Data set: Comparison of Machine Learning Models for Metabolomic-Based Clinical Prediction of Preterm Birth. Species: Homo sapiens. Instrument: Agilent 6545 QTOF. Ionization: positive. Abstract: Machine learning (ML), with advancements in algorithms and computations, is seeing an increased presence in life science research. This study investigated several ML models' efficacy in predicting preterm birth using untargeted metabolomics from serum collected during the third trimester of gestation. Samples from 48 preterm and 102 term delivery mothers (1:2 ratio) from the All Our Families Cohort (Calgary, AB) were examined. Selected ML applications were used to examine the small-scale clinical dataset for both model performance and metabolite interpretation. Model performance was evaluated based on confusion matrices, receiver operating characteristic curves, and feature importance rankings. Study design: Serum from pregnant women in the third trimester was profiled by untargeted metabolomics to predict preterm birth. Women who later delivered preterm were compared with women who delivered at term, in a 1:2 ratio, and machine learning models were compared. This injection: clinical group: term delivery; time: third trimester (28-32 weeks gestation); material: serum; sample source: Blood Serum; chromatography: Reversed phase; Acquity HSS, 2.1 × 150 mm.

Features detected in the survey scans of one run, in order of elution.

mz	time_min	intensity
471.193	6.93	1.2e3
465.176	6.93	9.8e2
298.072	6.93	8.7e2
458.158	6.93	7.9e2
326.051	6.93	7.9e2
332.068	6.93	7.7e2
162.068	6.93	7.3e2
310.087	6.93	6.6e2
112.036	6.93	1.3e3
302.044	6.93	1.3e3
287.080	6.93	1.3e3
212.020	6.93	9.1e2
490.274	6.93	7.4e2
91.054	6.93	6.3e2
411.227	6.93	6.2e2
135.081	6.94	2.0e3
271.151	6.94	1.3e3
198.186	6.94	1.1e3
288.154	6.94	7.6e2
209.117	6.94	2.8e3
291.120	6.94	1.3e3
439.192	6.94	8.9e2
223.094	6.95	2.0e3
213.147	6.95	3.5e3
291.156	6.95	1.3e3
423.198	6.96	2.4e3
163.039	6.96	2.3e3
433.240	6.96	7.1e2
219.138	6.96	6.6e2
217.047	6.97	1.4e3
158.154	6.97	1.5e3
355.208	6.97	1.4e3
251.162	6.97	1.2e3
283.113	6.97	6.4e2
279.039	6.98	2.0e3
328.247	6.98	6.5e2
279.120	6.98	9.9e2
178.555	6.98	5.9e2
193.120	6.99	4.5e3
263.131	6.99	9.4e2
